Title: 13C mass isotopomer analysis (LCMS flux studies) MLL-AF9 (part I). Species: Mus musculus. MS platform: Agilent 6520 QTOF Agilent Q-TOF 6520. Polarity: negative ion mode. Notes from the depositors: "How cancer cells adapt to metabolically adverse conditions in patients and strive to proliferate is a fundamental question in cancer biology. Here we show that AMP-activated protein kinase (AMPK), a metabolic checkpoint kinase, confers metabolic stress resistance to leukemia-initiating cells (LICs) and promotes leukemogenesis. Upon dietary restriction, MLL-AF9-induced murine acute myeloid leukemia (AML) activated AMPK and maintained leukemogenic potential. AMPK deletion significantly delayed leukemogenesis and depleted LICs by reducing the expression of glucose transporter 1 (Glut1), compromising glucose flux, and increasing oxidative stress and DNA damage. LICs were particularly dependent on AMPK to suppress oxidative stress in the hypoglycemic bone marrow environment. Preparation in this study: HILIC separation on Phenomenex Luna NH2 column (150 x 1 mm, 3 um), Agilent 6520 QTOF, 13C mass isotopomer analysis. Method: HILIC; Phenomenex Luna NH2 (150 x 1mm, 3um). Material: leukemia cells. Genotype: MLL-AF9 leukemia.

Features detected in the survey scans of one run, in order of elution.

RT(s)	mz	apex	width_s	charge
1718	931.490	1.5e3	26	-
1718	772.192	1.5e3	22	-
1718	801.533	1.5e3	18	-
1718	846.637	1.4e3	16	-
1718	516.279	1.3e3	15	-
1719	650.138	4.7e3	85	-
1719	581.074	4.3e3	87	-
1719	909.140	4.1e3	35	1
1719	634.488	2.7e3	95	-
1719	592.400	1.6e3	52	-
1719	306.075	1.6e3	48	-
1719	619.148	1.5e3	24	-
1720	651.137	4.8e3	49	-
1720	915.244	1.9e3	71	1
1721	725.491	2.9e3	21	-
1722	617.149	2.2e3	19	-
1722	312.906	1.4e3	49	-
1722	447.224	1.3e3	15	-
1722	737.203	1.3e3	16	-
1723	913.243	3.7e3	68	1
1723	293.176	2.5e3	80	-
1723	289.060	2.5e3	144	-
1723	467.132	2.1e3	16	-
1723	660.518	1.5e3	25	-
1723	703.523	1.5e3	12	-
1725	700.173	5.6e3	28	-
1725	862.613	1.8e3	36	-
1725	667.178	1.8e3	28	-
1726	678.480	1.8e3	28	-
1726	657.574	1.6e3	7	-
1727	741.526	5.4e3	102	-
1727	721.218	1.6e3	34	-
1728	888.580	4.8e3	96	-
1729	773.549	3.5e3	48	-
1729	330.918	2.5e3	59	-
1729	689.503	1.5e3	26	-
1730	766.537	1.6e3	63	-
1731	719.217	5.3e3	30	1
1731	722.200	2.5e3	28	1
1731	661.201	2.0e3	10	1
